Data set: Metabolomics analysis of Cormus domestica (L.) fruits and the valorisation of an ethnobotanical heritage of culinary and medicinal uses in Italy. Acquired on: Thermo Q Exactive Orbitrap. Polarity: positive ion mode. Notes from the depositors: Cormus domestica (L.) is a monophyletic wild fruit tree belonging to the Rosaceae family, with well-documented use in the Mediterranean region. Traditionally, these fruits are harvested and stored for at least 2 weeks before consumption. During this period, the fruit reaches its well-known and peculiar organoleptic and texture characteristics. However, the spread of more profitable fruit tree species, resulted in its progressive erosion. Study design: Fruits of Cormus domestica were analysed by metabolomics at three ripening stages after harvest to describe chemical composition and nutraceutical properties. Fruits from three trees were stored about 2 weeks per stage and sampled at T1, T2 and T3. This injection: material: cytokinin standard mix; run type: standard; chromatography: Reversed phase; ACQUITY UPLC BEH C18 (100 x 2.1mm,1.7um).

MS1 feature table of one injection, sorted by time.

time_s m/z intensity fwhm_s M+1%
622 277.2136 8.5e5 3 -
622 349.2135 4.9e5 4 -
622 325.2346 1.3e6 2 -
622 356.3155 3.6e5 7 -
622 427.2452 4.8e5 2 -
622 531.2568 3.8e5 4 -
622 433.1536 3.4e5 3 -
622 599.4484 3.2e5 2 -
623 162.9913 1.1e6 1 -
623 153.0519 3.1e5 44 -
623 425.2868 1.7e6 2 23
623 421.3396 1.2e6 2 27
623 399.3577 7.9e5 2 27
623 149.0062 6.0e5 6 -
623 149.0069 5.7e5 3 -
623 345.2996 3.5e5 3 -
623 327.2890 3.5e5 5 -
623 371.2188 1.1e6 2 -
624 141.9583 1.1e6 3 -
624 374.3023 5.4e5 4 -
624 149.0185 5.1e5 2 -
624 162.9914 1.2e6 3 -
624 575.2830 5.1e5 4 -
625 275.2578 1.6e6 2 15
625 295.2628 1.4e6 7 20
625 439.2661 1.0e6 2 26
625 141.9583 1.0e6 3 -
625 351.2293 6.2e5 3 -
625 292.2843 5.2e5 2 -
625 332.2792 4.1e5 4 -
625 263.2366 3.7e5 10 -
625 358.3309 3.0e5 2 -
625 273.2056 2.6e5 3 -
625 319.2840 6.9e5 2 -
625 619.3092 4.6e5 4 -
625 336.3105 4.3e5 2 -
625 363.3100 3.9e5 2 -
625 409.2921 3.1e5 5 -
625 159.0157 2.9e5 57 -
626 149.0230 1.5e6 14 -
626 380.3367 5.9e5 2 -
626 424.3629 5.7e5 2 -
626 149.0058 6.2e5 12 -
626 276.2295 3.6e5 49 -
626 242.2475 3.5e5 6 -
626 663.3352 3.1e5 3 -
626 255.2506 3.0e5 8 -
626 284.2856 2.7e5 6 -
627 361.2344 2.0e6 3 23
627 309.2399 7.2e5 3 -
627 267.1200 2.6e5 46 -
627 143.0701 2.6e5 16 -
627 335.2213 7.0e5 4 -
627 399.2110 6.1e5 2 -
627 547.2152 3.3e5 4 -
627 267.2292 9.8e5 5 -
627 149.0182 5.2e5 6 -
627 353.2085 4.1e5 4 -
627 379.2815 3.4e5 7 -
627 509.3446 2.9e5 1 -
627 149.0070 5.7e5 7 -
627 360.3104 5.2e5 3 -
627 295.2243 3.5e5 2 -
627 130.9648 2.8e5 3 -
628 203.1274 3.1e5 5 -
628 447.3557 5.2e5 2 -
628 425.3738 3.3e5 1 -
628 302.2452 1.5e6 3 19
629 107.0701 6.8e5 5 -
629 559.1307 6.9e5 2 45
629 327.2292 3.5e5 3 -
629 245.0504 3.1e5 12 -
629 334.3313 3.0e5 2 -
629 317.1145 2.7e5 2 -
629 270.2788 1.1e6 2 -
629 292.2608 1.0e6 2 -
630 350.3261 1.6e6 4 22
630 151.0962 1.2e6 4 -
630 431.2792 5.4e5 4 -
630 406.7885 5.0e5 4 -
630 365.2400 4.8e5 5 -
630 371.2555 2.6e5 2 -
630 707.4909 1.2e6 5 -
630 658.5092 1.1e6 5 -
630 195.1224 1.0e6 3 -
630 387.2530 8.4e5 5 41
630 378.3573 6.1e5 4 -
630 333.2994 4.3e5 4 -
630 302.9363 4.1e5 100 -
630 746.5617 3.7e5 5 -
630 196.0136 2.6e5 14 -
630 795.5438 2.6e5 5 -
630 663.4646 2.2e6 5 46
630 377.3257 1.9e6 4 19
630 277.2136 1.5e6 2 -
630 422.3835 1.0e6 4 -
630 409.2664 6.8e5 5 -
630 465.3781 5.4e5 5 -
630 413.2862 5.2e5 6 -
630 156.9539 4.1e5 36 -
630 457.3128 4.1e5 5 -
630 509.4040 3.9e5 5 -
630 239.1486 3.8e5 6 -
630 466.4093 3.1e5 4 -
630 553.4304 2.6e5 3 -
631 570.4569 2.1e6 5 -
631 421.3518 7.4e5 5 -
631 751.5172 6.4e5 5 -
631 381.2969 2.7e5 4 -
631 510.4358 2.6e5 4 -
631 130.9646 2.9e5 5 -
631 369.2607 6.3e5 3 -
631 708.4940 4.5e5 5 -
631 110.0085 2.8e5 71 -
631 296.1917 2.6e5 3 -
632 377.2657 3.7e5 1 -
632 339.1573 3.9e5 6 -
632 309.2761 3.2e5 11 -
632 752.5206 2.8e5 4 -
632 325.2347 7.7e5 2 -
632 615.4865 5.5e5 6 -
632 165.0911 4.5e5 3 -
632 659.5126 4.2e5 5 -
632 265.2523 2.7e5 6 -
633 162.9914 1.1e6 4 -
633 571.4604 7.4e5 6 -
633 371.1622 4.7e5 7 -
633 353.2446 4.5e5 2 -
633 384.7753 4.0e5 4 -
633 702.5353 6.0e5 5 -
633 184.9769 2.6e5 12 -
633 614.4831 1.6e6 5 -
633 149.0068 6.2e5 2 -
633 405.2031 5.6e5 3 -
633 137.0596 2.9e5 19 -
633 187.0575 2.7e5 9 -
633 289.1772 2.6e5 10 -
634 149.0230 1.3e6 6 -
634 167.1068 2.6e5 10 -
634 523.3598 5.0e5 3 -
634 371.2316 3.9e5 4 -
634 87.0823 3.3e5 3 -
634 306.8713 3.0e5 74 -
634 129.0907 2.7e5 18 -
635 291.2292 3.0e5 8 -
635 149.0060 6.5e5 6 -
635 499.1273 2.8e5 2 -
635 149.0181 5.3e5 8 -
635 116.9900 4.0e5 14 -
635 377.2657 2.1e6 2 23
635 329.2682 3.8e5 2 -
636 351.2501 2.4e6 2 21
636 383.2763 5.6e5 2 -
636 303.2293 3.0e5 2 -
636 130.9644 2.6e5 4 -
637 149.0229 1.3e6 4 -
637 339.2502 1.0e6 2 -
637 141.9584 1.1e6 12 -
637 322.2713 5.9e5 2 -
638 162.9914 1.1e6 4 -
638 113.0595 2.7e5 12 -
638 282.2214 1.6e6 2 28
638 169.0829 2.7e5 11 -
638 284.2856 2.7e5 3 -
639 427.3029 2.8e5 5 -
639 178.9104 2.7e5 22 -
639 194.1179 2.6e5 19 -
639 295.2242 4.5e5 3 -
639 124.0391 2.8e5 14 -
639 169.1222 2.7e5 8 -
640 313.2734 1.0e6 3 -
640 295.2630 8.5e5 3 -
640 537.3756 7.8e5 4 33
640 281.2453 6.6e5 4 -
640 330.2999 6.3e5 2 -
640 351.2293 4.9e5 3 -
640 358.3312 4.1e5 2 -
640 263.2367 3.0e5 2 -
640 368.4247 1.5e6 3 24
640 765.5338 2.7e5 2 -
641 162.9914 1.1e6 2 -
641 394.2612 4.4e5 6 -
641 376.3181 4.3e5 2 -
641 372.2479 3.9e5 5 -
641 716.5513 3.4e5 5 -
641 114.0548 2.8e5 10 -
641 351.2867 2.7e5 3 -
641 584.4727 1.5e6 5 -
641 628.4989 9.2e5 6 43
641 672.5252 6.2e5 5 -
641 721.5068 5.9e5 5 37
641 204.1415 2.7e5 18 -
641 109.0646 2.6e5 11 -
641 633.4542 1.8e6 5 31
641 677.4803 1.2e6 5 36
641 149.0062 6.3e5 8 -
641 349.2710 5.2e5 6 -
641 416.2738 3.7e5 5 -
642 364.3418 7.5e5 4 -
642 396.2709 4.6e5 2 -
